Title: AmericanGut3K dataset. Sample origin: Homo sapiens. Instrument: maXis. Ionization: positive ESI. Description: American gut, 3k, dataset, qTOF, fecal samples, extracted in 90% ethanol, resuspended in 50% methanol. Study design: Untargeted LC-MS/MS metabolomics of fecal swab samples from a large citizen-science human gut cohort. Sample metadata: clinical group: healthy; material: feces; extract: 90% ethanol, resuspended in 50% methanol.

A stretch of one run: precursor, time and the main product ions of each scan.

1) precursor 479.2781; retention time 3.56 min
80.056 ... 13, 87.047 ... 17, 89.061 ... 86, 102.069 ... 17, 103.039 ... 35, 124.082 ... 9, 133.086 ... 100, 134.090 ... 10, 146.096 ... 8, 155.100 ... 18, 164.105 ... 7, 175.094 ... 9, 177.111 ... 49, 199.125 ... 26, 221.138 ... 35, 243.153 ... 13, 283.174 ... 10, 309.202 ... 7

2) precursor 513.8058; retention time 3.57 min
80.055 ... 10, 89.060 ... 100, 133.086 ... 87, 144.076 ... 19, 166.089 ... 36, 177.111 ... 51, 188.102 ... 30, 210.115 ... 25, 221.137 ... 13, 232.128 ... 26, 254.141 ... 25, 276.156 ... 12, 494.809 ... 12, 502.814 ... 36, 503.316 ... 11, 505.293 ... 85, 505.792 ... 43, 511.330 ... 9

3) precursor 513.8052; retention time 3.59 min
89.060 ... 82, 133.086 ... 100, 144.076 ... 23, 166.090 ... 31, 177.111 ... 59, 188.102 ... 29, 210.114 ... 18, 221.137 ... 33, 232.128 ... 26, 254.139 ... 18, 265.164 ... 9, 276.155 ... 11, 298.164 ... 10, 494.303 ... 11, 503.318 ... 15, 505.293 ... 48, 505.796 ... 28, 506.296 ... 9

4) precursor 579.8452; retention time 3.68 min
89.060 ... 60, 133.085 ... 61, 144.077 ... 14, 166.090 ... 14, 177.112 ... 36, 188.102 ... 12, 210.116 ... 9, 232.129 ... 20, 254.143 ... 14, 276.153 ... 11, 298.168 ... 11, 568.856 ... 20, 569.359 ... 19, 571.335 ... 48, 571.830 ... 21, 577.370 ... 18, 577.867 ... 13, 579.847 ... 100

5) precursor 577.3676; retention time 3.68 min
87.046 ... 10, 89.061 ... 67, 133.085 ... 100, 144.077 ... 30, 166.090 ... 14, 177.111 ... 38, 188.104 ... 14, 210.114 ... 21, 221.137 ... 22, 232.128 ... 17, 254.138 ... 23, 276.158 ... 13, 568.857 ... 52, 569.357 ... 25, 571.332 ... 59, 571.835 ... 27, 575.316 ... 18, 577.370 ... 33

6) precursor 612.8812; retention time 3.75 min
89.060 ... 100, 117.090 ... 15, 133.085 ... 90, 177.111 ... 33, 221.137 ... 28, 243.152 ... 13, 285.159 ... 13, 343.166 ... 16, 344.172 ... 41, 359.158 ... 18, 466.239 ... 16, 468.247 ... 70, 469.254 ... 29, 593.333 ... 52, 594.346 ... 14, 610.330 ... 15, 611.339 ... 98, 612.879 ... 19

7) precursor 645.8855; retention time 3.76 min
89.060 ... 51, 133.086 ... 55, 144.076 ... 9, 175.098 ... 7, 177.112 ... 40, 188.100 ... 8, 221.138 ... 12, 254.141 ... 7, 276.158 ... 7, 634.894 ... 21, 635.393 ... 17, 637.376 ... 25, 637.871 ... 20, 638.377 ... 11, 643.408 ... 28, 643.908 ... 17, 644.014 ... 7, 645.885 ... 100

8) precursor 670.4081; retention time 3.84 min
89.060 ... 80, 90.065 ... 11, 102.070 ... 9, 133.086 ... 100, 155.099 ... 29, 175.095 ... 8, 177.111 ... 62, 199.121 ... 22, 221.137 ... 23, 243.150 ... 32, 265.164 ... 12, 309.183 ... 11, 353.217 ... 13, 397.249 ... 11, 659.377 ... 12, 667.364 ... 10, 667.889 ... 26, 668.417 ... 16

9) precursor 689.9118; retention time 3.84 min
89.061 ... 46, 102.068 ... 16, 124.081 ... 9, 131.069 ... 8, 133.086 ... 100, 134.087 ... 10, 161.115 ... 14, 177.113 ... 40, 192.097 ... 8, 219.121 ... 8, 221.140 ... 28, 678.912 ... 17, 681.401 ... 31, 681.900 ... 19, 682.413 ... 12, 687.437 ... 37, 687.933 ... 27, 689.911 ... 82

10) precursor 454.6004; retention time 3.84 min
80.054 ... 16, 89.060 ... 68, 102.070 ... 22, 103.033 ... 8, 117.092 ... 9, 124.080 ... 28, 131.068 ... 9, 133.085 ... 100, 144.077 ... 12, 146.092 ... 10, 155.100 ... 14, 166.089 ... 18, 177.110 ... 31, 178.117 ... 7, 199.126 ... 12, 210.116 ... 10, 221.137 ... 20, 232.133 ... 11

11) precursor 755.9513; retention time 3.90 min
89.061 ... 49, 133.086 ... 49, 177.112 ... 16, 188.103 ... 9, 210.126 ... 6, 221.130 ... 13, 493.282 ... 7, 598.256 ... 6, 656.023 ... 6, 657.386 ... 8, 745.466 ... 17, 745.960 ... 8, 747.439 ... 18, 747.936 ... 22, 748.429 ... 10, 753.476 ... 56, 753.979 ... 38, 755.950 ... 100

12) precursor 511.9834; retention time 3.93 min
80.055 ... 16, 89.060 ... 97, 102.068 ... 22, 124.082 ... 16, 131.070 ... 9, 133.086 ... 100, 144.073 ... 12, 146.093 ... 9, 155.100 ... 17, 166.088 ... 17, 177.112 ... 67, 178.114 ... 9, 188.105 ... 21, 199.124 ... 15, 215.127 ... 46, 221.137 ... 26, 232.138 ... 10, 497.297 ... 12

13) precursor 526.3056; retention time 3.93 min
89.060 ... 100, 124.083 ... 11, 133.086 ... 94, 144.077 ... 48, 146.092 ... 11, 155.102 ... 17, 166.090 ... 26, 177.111 ... 52, 188.103 ... 41, 190.117 ... 15, 199.125 ... 19, 210.115 ... 17, 221.140 ... 20, 235.794 ... 12, 265.163 ... 10, 276.159 ... 14, 519.310 ... 13, 520.968 ... 13

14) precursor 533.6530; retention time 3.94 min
89.060 ... 98, 102.068 ... 20, 124.079 ... 12, 133.086 ... 100, 144.077 ... 28, 155.099 ... 29, 166.088 ... 39, 177.109 ... 57, 178.113 ... 18, 188.102 ... 54, 199.126 ... 21, 210.110 ... 16, 221.137 ... 30, 232.127 ... 35, 236.127 ... 14, 254.145 ... 16, 276.155 ... 19, 279.819 ... 11

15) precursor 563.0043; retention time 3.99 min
89.061 ... 100, 107.073 ... 11, 124.081 ... 11, 133.086 ... 60, 134.089 ... 7, 144.077 ... 36, 146.095 ... 7, 155.092 ... 12, 166.089 ... 24, 177.110 ... 32, 188.102 ... 27, 199.123 ... 23, 210.115 ... 19, 221.137 ... 16, 222.144 ... 8, 232.127 ... 25, 270.842 ... 9, 276.150 ... 9

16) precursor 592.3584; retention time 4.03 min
87.042 ... 11, 89.060 ... 100, 102.069 ... 20, 133.085 ... 91, 144.076 ... 23, 146.093 ... 18, 177.113 ... 90, 199.123 ... 12, 210.115 ... 18, 221.137 ... 22, 243.150 ... 11, 254.135 ... 11, 265.165 ... 12, 343.167 ... 27, 344.178 ... 18, 466.232 ... 24, 589.304 ... 18, 590.319 ... 11

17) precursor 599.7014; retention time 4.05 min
80.057 ... 12, 87.046 ... 13, 89.060 ... 100, 124.081 ... 18, 133.085 ... 81, 134.087 ... 12, 155.097 ... 20, 177.112 ... 63, 188.100 ... 15, 199.126 ... 33, 215.125 ... 24, 221.134 ... 22, 232.130 ... 17, 243.148 ... 20, 254.139 ... 11, 265.162 ... 19, 276.153 ... 14, 481.274 ... 11

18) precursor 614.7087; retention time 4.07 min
89.059 ... 49, 102.068 ... 23, 124.081 ... 17, 133.085 ... 100, 144.078 ... 22, 177.112 ... 42, 180.101 ... 43, 188.104 ... 29, 199.124 ... 17, 210.110 ... 20, 221.138 ... 11, 232.129 ... 12, 243.154 ... 10, 254.141 ... 15, 276.159 ... 15, 303.168 ... 44, 611.339 ... 12, 612.367 ... 12

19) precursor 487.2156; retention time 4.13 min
89.061 ... 21, 102.070 ... 13, 117.085 ... 4, 124.081 ... 9, 133.085 ... 20, 134.088 ... 3, 135.082 ... 3, 155.097 ... 4, 199.123 ... 6, 221.139 ... 3, 222.146 ... 4, 229.144 ... 4, 238.152 ... 4, 240.111 ... 4, 301.167 ... 5, 362.702 ... 3, 484.282 ... 3, 487.215 ... 100

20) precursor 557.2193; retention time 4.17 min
89.060 ... 28, 133.086 ... 55, 142.939 ... 14, 166.090 ... 25, 173.074 ... 11, 177.111 ... 35, 188.103 ... 14, 236.127 ... 10, 279.818 ... 15, 295.160 ... 9, 298.170 ... 13, 385.149 ... 18, 386.157 ... 13, 527.681 ... 10, 551.314 ... 11, 555.071 ... 15, 555.248 ... 19, 557.222 ... 100

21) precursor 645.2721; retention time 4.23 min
89.061 ... 14, 144.071 ... 11, 177.120 ... 17, 179.018 ... 13, 180.103 ... 14, 234.106 ... 12, 287.141 ... 13, 289.161 ... 13, 349.083 ... 13, 358.163 ... 12, 430.159 ... 12, 430.254 ... 16, 497.217 ... 17, 568.553 ... 12, 594.654 ... 11, 643.221 ... 13, 643.285 ... 22, 645.273 ... 100

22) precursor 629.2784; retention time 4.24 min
89.062 ... 8, 133.087 ... 7, 155.077 ... 3, 168.108 ... 6, 172.087 ... 3, 243.156 ... 5, 244.135 ... 4, 271.105 ... 4, 283.186 ... 4, 291.992 ... 5, 302.154 ... 7, 393.209 ... 4, 483.222 ... 4, 529.254 ... 3, 577.317 ... 3, 608.316 ... 4, 627.029 ... 4, 629.281 ... 100

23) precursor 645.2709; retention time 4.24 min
80.056 ... 11, 89.062 ... 33, 97.066 ... 8, 98.106 ... 8, 177.112 ... 9, 180.100 ... 14, 199.127 ... 16, 214.173 ... 8, 273.127 ... 8, 309.197 ... 10, 319.122 ... 8, 333.152 ... 11, 344.170 ... 9, 439.365 ... 9, 473.203 ... 9, 615.381 ... 9, 643.294 ... 30, 645.273 ... 100

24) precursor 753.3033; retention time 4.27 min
179.096 ... 2, 189.167 ... 5, 207.171 ... 4, 249.191 ... 3, 268.133 ... 5, 301.155 ... 2, 343.157 ... 5, 357.168 ... 2, 370.178 ... 3, 405.171 ... 3, 437.338 ... 3, 455.346 ... 4, 465.194 ... 3, 473.358 ... 4, 507.235 ... 3, 579.831 ... 2, 749.447 ... 3, 753.307 ... 100

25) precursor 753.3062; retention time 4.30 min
150.090 ... 3, 243.182 ... 2, 268.134 ... 4, 326.167 ... 3, 344.169 ... 3, 369.162 ... 3, 445.170 ... 2, 455.351 ... 2, 473.361 ... 3, 504.246 ... 3, 507.243 ... 3, 515.291 ... 3, 591.303 ... 2, 647.252 ... 3, 710.398 ... 2, 733.339 ... 2, 750.316 ... 5, 753.305 ... 100

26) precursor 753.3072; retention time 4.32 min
89.058 ... 5, 150.092 ... 6, 166.086 ... 4, 273.161 ... 5, 275.137 ... 5, 275.180 ... 5, 343.166 ... 6, 357.177 ... 6, 357.268 ... 5, 370.173 ... 5, 455.356 ... 6, 473.183 ... 6, 489.211 ... 6, 515.308 ... 10, 647.247 ... 7, 749.334 ... 6, 751.461 ... 5, 753.309 ... 100

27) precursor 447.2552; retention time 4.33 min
133.083 ... 4, 143.104 ... 4, 157.106 ... 3, 159.111 ... 3, 173.098 ... 4, 193.049 ... 7, 197.132 ... 4, 237.072 ... 6, 243.144 ... 3, 293.193 ... 5, 309.215 ... 3, 385.086 ... 5, 395.120 ... 3, 414.219 ... 3, 429.147 ... 3, 429.296 ... 5, 445.265 ... 11, 447.255 ... 100

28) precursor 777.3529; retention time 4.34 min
156.066 ... 1, 200.133 ... 1, 217.108 ... 1, 221.104 ... 1, 229.148 ... 2, 254.196 ... 1, 281.112 ... 1, 323.130 ... 1, 393.213 ... 1, 445.197 ... 1, 449.259 ... 1, 463.320 ... 1, 684.400 ... 1, 757.754 ... 1, 774.344 ... 1, 774.988 ... 1, 775.354 ... 3, 777.351 ... 100

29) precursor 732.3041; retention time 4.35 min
89.061 ... 6, 103.039 ... 6, 146.090 ... 7, 182.094 ... 6, 199.133 ... 12, 212.129 ... 13, 229.147 ... 11, 251.083 ... 6, 277.088 ... 9, 317.192 ... 6, 473.221 ... 8, 605.966 ... 6, 612.893 ... 7, 645.589 ... 11, 714.382 ... 8, 729.345 ... 6, 730.401 ... 7, 732.304 ... 100

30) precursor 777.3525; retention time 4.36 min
167.107 ... 3, 177.113 ... 5, 198.101 ... 2, 227.123 ... 4, 238.915 ... 2, 247.100 ... 3, 309.151 ... 3, 323.183 ... 3, 390.196 ... 3, 411.266 ... 3, 473.206 ... 5, 555.621 ... 3, 593.329 ... 3, 647.729 ... 3, 661.795 ... 3, 765.357 ... 3, 774.407 ... 3, 777.349 ... 100

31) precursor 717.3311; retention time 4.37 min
117.092 ... 2, 124.083 ... 4, 133.092 ... 3, 145.100 ... 3, 146.100 ... 4, 175.095 ... 3, 177.112 ... 5, 191.768 ... 2, 199.131 ... 4, 200.133 ... 3, 269.181 ... 2, 315.144 ... 2, 389.195 ... 2, 578.122 ... 3, 691.308 ... 2, 714.309 ... 4, 714.572 ... 2, 717.334 ... 100

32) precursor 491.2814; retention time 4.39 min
81.071 ... 8, 102.069 ... 6, 121.066 ... 8, 124.081 ... 6, 129.070 ... 9, 161.132 ... 15, 162.134 ... 7, 173.131 ... 7, 227.062 ... 6, 273.225 ... 13, 274.232 ... 7, 357.277 ... 10, 430.327 ... 19, 432.347 ... 7, 472.303 ... 7, 488.299 ... 11, 489.298 ... 21, 491.279 ... 100

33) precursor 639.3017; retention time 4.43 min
89.062 ... 18, 133.088 ... 20, 155.099 ... 16, 177.113 ... 18, 299.144 ... 15, 301.156 ... 68, 302.150 ... 13, 329.142 ... 14, 371.159 ... 16, 413.168 ... 22, 429.166 ... 48, 431.187 ... 29, 432.184 ... 16, 441.681 ... 12, 516.242 ... 22, 636.331 ... 12, 637.284 ... 30, 639.303 ... 100

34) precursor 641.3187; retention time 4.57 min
133.091 ... 11, 207.786 ... 8, 283.141 ... 8, 284.147 ... 11, 301.152 ... 99, 302.157 ... 20, 303.137 ... 10, 328.143 ... 19, 329.148 ... 28, 429.173 ... 50, 430.162 ... 15, 431.179 ... 20, 432.181 ... 10, 516.237 ... 100, 517.234 ... 37, 637.419 ... 9, 639.307 ... 42, 641.317 ... 72

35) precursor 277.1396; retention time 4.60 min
95.087 ... 10, 149.022 ... 7, 151.072 ... 11, 152.106 ... 6, 159.124 ... 8, 178.078 ... 10, 202.048 ... 9, 219.058 ... 13, 221.156 ... 8, 221.834 ... 5, 248.817 ... 12, 252.956 ... 15, 255.135 ... 8, 259.106 ... 7, 261.220 ... 7, 267.146 ... 9, 277.140 ... 100

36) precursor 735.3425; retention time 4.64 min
131.074 ... 20, 155.069 ... 30, 173.080 ... 45, 217.109 ... 53, 227.127 ... 100, 345.154 ... 16, 379.181 ... 20, 379.298 ... 21, 443.222 ... 30, 443.258 ... 12, 479.244 ... 20, 483.209 ... 14, 545.272 ... 14, 587.326 ... 12, 589.283 ... 38, 590.291 ... 26, 699.340 ... 13, 717.339 ... 12

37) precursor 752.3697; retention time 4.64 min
89.062 ... 97, 129.055 ... 88, 173.080 ... 75, 211.123 ... 53, 217.104 ... 75, 223.124 ... 74, 227.131 ... 100, 303.172 ... 51, 391.184 ... 49, 417.212 ... 55, 515.281 ... 49, 523.271 ... 49, 589.290 ... 91, 592.318 ... 49, 717.337 ... 72, 718.341 ... 49, 735.347 ... 61, 747.139 ... 50

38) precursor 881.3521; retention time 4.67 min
155.068 ... 4, 174.085 ... 2, 237.727 ... 2, 281.116 ... 2, 301.193 ... 2, 379.290 ... 4, 390.192 ... 2, 473.200 ... 2, 474.217 ... 2, 621.267 ... 2, 647.247 ... 2, 648.247 ... 3, 768.830 ... 2, 842.376 ... 2, 858.519 ... 2, 877.402 ... 2, 879.469 ... 2, 881.353 ... 100

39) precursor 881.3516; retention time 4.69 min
136.117 ... 4, 154.100 ... 4, 177.062 ... 5, 219.167 ... 4, 296.091 ... 5, 314.121 ... 4, 323.253 ... 4, 325.145 ... 4, 347.215 ... 4, 379.291 ... 8, 405.165 ... 5, 524.288 ... 5, 647.239 ... 7, 649.253 ... 6, 753.291 ... 6, 877.351 ... 4, 878.434 ... 4, 881.349 ... 100

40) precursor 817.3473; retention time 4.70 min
155.069 ... 1, 173.081 ... 1, 217.104 ... 1, 601.244 ... 1, 671.290 ... 1, 813.396 ... 1, 814.384 ... 1, 817.347 ... 100

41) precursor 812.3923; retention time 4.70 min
155.069 ... 57, 156.073 ... 12, 173.080 ... 100, 217.106 ... 51, 218.109 ... 9, 389.178 ... 31, 433.208 ... 51, 434.209 ... 8, 561.255 ... 23, 601.247 ... 15, 605.265 ... 8, 649.302 ... 20, 689.301 ... 14, 777.355 ... 18, 778.364 ... 9, 796.343 ... 8, 809.414 ... 8, 812.392 ... 89

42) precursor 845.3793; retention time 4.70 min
240.107 ... 2, 289.034 ... 2, 305.235 ... 2, 375.278 ... 3, 383.093 ... 2, 437.651 ... 2, 483.226 ... 3, 519.024 ... 2, 630.288 ... 2, 699.307 ... 3, 700.327 ... 2, 704.251 ... 2, 729.626 ... 2, 781.305 ... 2, 827.291 ... 2, 840.653 ... 2, 841.420 ... 3, 845.376 ... 100

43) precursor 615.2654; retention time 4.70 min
89.058 ... 5, 133.085 ... 10, 168.118 ... 5, 177.112 ... 7, 185.947 ... 5, 216.178 ... 4, 245.940 ... 5, 264.079 ... 4, 271.122 ... 4, 385.084 ... 5, 467.240 ... 4, 473.207 ... 4, 473.229 ... 5, 563.206 ... 4, 600.637 ... 7, 613.113 ... 4, 613.342 ... 9, 615.263 ... 100

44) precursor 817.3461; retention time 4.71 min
173.081 ... 1, 261.144 ... 1, 433.228 ... 1, 601.244 ... 1, 671.289 ... 1, 689.300 ... 1, 813.374 ... 1, 814.393 ... 1, 815.331 ... 1, 817.348 ... 100

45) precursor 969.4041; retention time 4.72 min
81.071 ... 2, 179.089 ... 2, 217.100 ... 2, 259.170 ... 2, 473.222 ... 3, 492.227 ... 3, 553.102 ... 2, 655.728 ... 2, 692.322 ... 2, 769.349 ... 3, 780.355 ... 2, 793.391 ... 2, 884.764 ... 2, 949.444 ... 2, 950.496 ... 2, 965.424 ... 7, 966.407 ... 3, 969.406 ... 100

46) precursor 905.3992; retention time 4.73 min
89.061 ... 1, 133.088 ... 1, 155.069 ... 2, 156.072 ... 1, 217.106 ... 1, 372.136 ... 1, 397.328 ... 1, 433.206 ... 2, 434.209 ... 1, 473.196 ... 1, 601.246 ... 1, 650.302 ... 1, 777.341 ... 1, 817.345 ... 1, 871.336 ... 1, 901.467 ... 1, 902.470 ... 1, 905.398 ... 100

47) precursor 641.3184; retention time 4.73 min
89.061 ... 6, 242.137 ... 7, 269.129 ... 9, 283.147 ... 12, 301.153 ... 49, 302.153 ... 11, 303.134 ... 9, 329.152 ... 10, 343.171 ... 6, 383.159 ... 7, 429.163 ... 36, 430.165 ... 11, 431.183 ... 17, 432.180 ... 6, 516.233 ... 100, 517.233 ... 31, 518.239 ... 6, 641.318 ... 95

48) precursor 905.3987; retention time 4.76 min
155.070 ... 1, 173.077 ... 1, 217.106 ... 1, 218.110 ... 1, 433.210 ... 1, 543.250 ... 1, 817.338 ... 1, 884.430 ... 1, 901.441 ... 1, 902.452 ... 1, 905.400 ... 100

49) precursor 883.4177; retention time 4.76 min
155.068 ... 62, 173.079 ... 49, 217.107 ... 78, 261.135 ... 54, 345.151 ... 12, 379.297 ... 15, 389.184 ... 28, 433.207 ... 100, 434.212 ... 30, 436.273 ... 12, 543.225 ... 14, 605.304 ... 14, 649.302 ... 79, 821.368 ... 12, 865.397 ... 20, 866.414 ... 25, 881.490 ... 14, 883.426 ... 13

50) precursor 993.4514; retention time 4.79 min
133.085 ... 1, 155.069 ... 2, 217.108 ... 2, 385.883 ... 1, 477.229 ... 1, 506.379 ... 1, 542.301 ... 2, 549.260 ... 1, 650.312 ... 2, 759.358 ... 2, 816.419 ... 1, 854.633 ... 1, 870.944 ... 1, 967.305 ... 1, 972.474 ... 2, 989.501 ... 3, 990.490 ... 2, 993.451 ... 100

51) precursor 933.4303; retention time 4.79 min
155.067 ... 3, 200.099 ... 1, 207.058 ... 2, 217.107 ... 4, 385.234 ... 2, 473.203 ... 1, 483.223 ... 2, 535.331 ... 2, 558.279 ... 2, 660.318 ... 1, 689.295 ... 2, 690.296 ... 2, 742.903 ... 1, 748.782 ... 2, 929.485 ... 2, 930.412 ... 2, 930.478 ... 2, 933.432 ... 100

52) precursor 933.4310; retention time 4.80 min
155.069 ... 2, 217.205 ... 1, 301.211 ... 1, 305.306 ... 1, 346.183 ... 1, 385.154 ... 1, 413.151 ... 1, 434.207 ... 2, 473.191 ... 1, 543.066 ... 1, 601.238 ... 1, 629.280 ... 1, 689.298 ... 2, 929.117 ... 1, 929.494 ... 2, 930.440 ... 2, 930.505 ... 2, 933.428 ... 100

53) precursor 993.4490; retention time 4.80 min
171.111 ... 3, 301.148 ... 3, 454.246 ... 3, 473.196 ... 3, 495.173 ... 4, 501.253 ... 4, 534.030 ... 4, 590.307 ... 4, 616.163 ... 3, 670.765 ... 3, 717.263 ... 3, 814.576 ... 3, 832.733 ... 3, 842.252 ... 3, 872.895 ... 3, 916.509 ... 3, 989.332 ... 3, 993.450 ... 100

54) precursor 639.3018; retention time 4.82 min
177.113 ... 11, 192.097 ... 10, 259.144 ... 15, 273.161 ... 13, 301.152 ... 100, 302.154 ... 14, 328.141 ... 17, 330.154 ... 11, 331.164 ... 9, 337.128 ... 9, 429.164 ... 62, 431.174 ... 26, 516.231 ... 13, 517.241 ... 10, 557.296 ... 9, 637.288 ... 38, 637.388 ... 13, 639.305 ... 92

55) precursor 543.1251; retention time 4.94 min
131.086 ... 3, 133.084 ... 3, 162.108 ... 4, 241.184 ... 4, 362.225 ... 4, 398.116 ... 3, 420.226 ... 6, 422.090 ... 3, 422.237 ... 3, 423.101 ... 5, 424.107 ... 6, 457.119 ... 3, 482.113 ... 4, 540.306 ... 6, 540.368 ... 4, 541.125 ... 100, 541.258 ... 13, 543.121 ... 39

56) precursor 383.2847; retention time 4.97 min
89.061 ... 1, 133.086 ... 3, 171.137 ... 100, 172.139 ... 11, 323.159 ... 1, 363.296 ... 4, 365.254 ... 16, 366.253 ... 4, 381.307 ... 3

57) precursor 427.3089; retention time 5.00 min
89.062 ... 2, 133.084 ... 2, 171.137 ... 100, 172.141 ... 9, 173.143 ... 1, 303.216 ... 2, 409.281 ... 16, 410.285 ... 4, 427.308 ... 2

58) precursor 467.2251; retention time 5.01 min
89.060 ... 3, 93.069 ... 1, 133.085 ... 2, 133.102 ... 1, 145.098 ... 1, 147.115 ... 6, 171.138 ... 100, 172.138 ... 5, 175.110 ... 1, 205.158 ... 1, 207.142 ... 2, 347.182 ... 3, 391.147 ... 1, 407.206 ... 3, 408.205 ... 1, 453.305 ... 18, 454.306 ... 2, 467.223 ... 14

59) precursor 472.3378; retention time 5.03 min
89.061 ... 3, 133.085 ... 3, 171.137 ... 100, 172.141 ... 11, 177.111 ... 2, 453.305 ... 17, 454.310 ... 4, 470.333 ... 12, 472.336 ... 1

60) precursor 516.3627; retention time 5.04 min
89.060 ... 5, 133.085 ... 5, 171.137 ... 100, 172.141 ... 10, 177.112 ... 2, 303.218 ... 2, 497.333 ... 21, 498.335 ... 5, 514.358 ... 23, 516.365 ... 1

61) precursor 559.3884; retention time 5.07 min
89.060 ... 4, 133.086 ... 6, 171.137 ... 100, 172.141 ... 12, 173.143 ... 1, 177.111 ... 2, 303.216 ... 2, 419.223 ... 1, 541.359 ... 17, 542.361 ... 4, 543.363 ... 1, 559.389 ... 13

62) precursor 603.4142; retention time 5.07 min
89.060 ... 6, 133.085 ... 7, 171.137 ... 100, 172.141 ... 9, 177.112 ... 2, 303.217 ... 2, 463.250 ... 1, 585.385 ... 18, 586.385 ... 5, 587.392 ... 2, 603.416 ... 16

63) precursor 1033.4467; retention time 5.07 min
155.070 ... 2, 173.081 ... 1, 174.083 ... 1, 217.108 ... 2, 389.186 ... 1, 390.187 ... 1, 433.207 ... 2, 434.212 ... 1, 601.246 ... 1, 649.311 ... 1, 650.309 ... 1, 671.283 ... 1, 866.398 ... 1, 887.381 ... 1, 905.393 ... 1, 1029.495 ... 3, 1030.503 ... 1, 1033.446 ... 100

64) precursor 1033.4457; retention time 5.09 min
81.073 ... 1, 155.071 ... 3, 173.079 ... 4, 217.106 ... 5, 227.136 ... 3, 385.184 ... 1, 433.212 ... 2, 434.212 ... 1, 515.190 ... 1, 606.280 ... 1, 671.303 ... 1, 672.274 ... 1, 777.368 ... 1, 817.342 ... 2, 1029.500 ... 2, 1030.530 ... 2, 1031.474 ... 2, 1033.448 ... 100

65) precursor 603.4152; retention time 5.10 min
89.060 ... 5, 117.089 ... 1, 131.070 ... 1, 133.085 ... 6, 171.137 ... 100, 172.141 ... 10, 177.113 ... 3, 215.161 ... 1, 221.138 ... 1, 265.161 ... 1, 303.213 ... 2, 463.251 ... 1, 585.385 ... 18, 586.383 ... 5, 603.413 ... 17

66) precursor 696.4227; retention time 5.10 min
551.303 ... 3, 693.477 ... 2, 696.423 ... 100

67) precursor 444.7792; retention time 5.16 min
89.061 ... 6, 107.085 ... 3, 121.066 ... 6, 127.110 ... 12, 128.116 ... 3, 133.087 ... 9, 145.100 ... 5, 156.111 ... 5, 171.137 ... 100, 172.141 ... 8, 174.076 ... 3, 177.111 ... 8, 208.134 ... 4, 223.101 ... 4, 235.147 ... 3, 273.188 ... 3, 283.163 ... 4, 398.209 ... 4

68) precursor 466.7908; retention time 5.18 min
121.102 ... 7, 147.116 ... 12, 166.093 ... 6, 171.137 ... 100, 172.141 ... 20, 175.119 ... 6, 177.115 ... 11, 185.128 ... 6, 229.197 ... 5, 266.085 ... 5, 277.137 ... 5, 315.248 ... 6, 349.204 ... 7, 391.135 ... 9, 395.133 ... 7, 407.207 ... 7, 433.282 ... 7, 458.778 ... 9

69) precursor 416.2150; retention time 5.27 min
91.053 ... 2, 104.062 ... 1, 107.085 ... 2, 117.069 ... 3, 119.085 ... 100, 120.088 ... 11, 121.096 ... 2, 129.053 ... 2, 133.063 ... 2, 135.080 ... 20, 136.082 ... 3, 147.062 ... 2, 281.131 ... 2, 294.118 ... 1, 416.215 ... 3

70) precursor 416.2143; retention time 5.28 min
107.085 ... 3, 119.085 ... 100, 120.088 ... 15, 129.055 ... 2, 135.079 ... 15, 147.065 ... 2, 281.137 ... 4, 416.219 ... 3

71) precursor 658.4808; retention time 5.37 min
99.081 ... 9, 117.091 ... 100, 173.119 ... 10, 175.132 ... 32, 233.171 ... 34, 291.220 ... 20, 307.844 ... 5, 319.224 ... 6, 349.256 ... 10, 363.151 ... 6, 425.307 ... 6, 433.219 ... 5, 479.266 ... 9, 481.199 ... 5, 515.299 ... 5, 640.375 ... 8, 656.347 ... 9, 658.488 ... 8

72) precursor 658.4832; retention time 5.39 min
89.058 ... 18, 101.095 ... 15, 117.090 ... 100, 133.083 ... 17, 156.073 ... 11, 173.082 ... 14, 173.116 ... 12, 175.134 ... 85, 217.106 ... 17, 233.174 ... 38, 261.129 ... 12, 291.214 ... 21, 316.155 ... 11, 349.261 ... 20, 655.292 ... 14, 655.335 ... 15, 656.298 ... 17, 658.477 ... 31

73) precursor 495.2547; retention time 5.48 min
107.085 ... 7, 119.085 ... 10, 133.102 ... 8, 147.120 ... 7, 175.147 ... 22, 176.149 ... 7, 184.071 ... 16, 185.132 ... 9, 315.191 ... 9, 317.169 ... 7, 375.211 ... 10, 435.230 ... 26, 436.232 ... 7, 437.187 ... 10, 437.218 ... 9, 438.217 ... 8, 493.239 ... 15, 495.254 ... 100

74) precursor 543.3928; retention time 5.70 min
89.060 ... 4, 133.084 ... 4, 177.111 ... 2, 199.168 ... 100, 200.172 ... 14, 201.174 ... 1, 221.136 ... 1, 331.245 ... 2, 525.364 ... 19, 526.364 ... 5, 527.371 ... 1, 543.393 ... 9
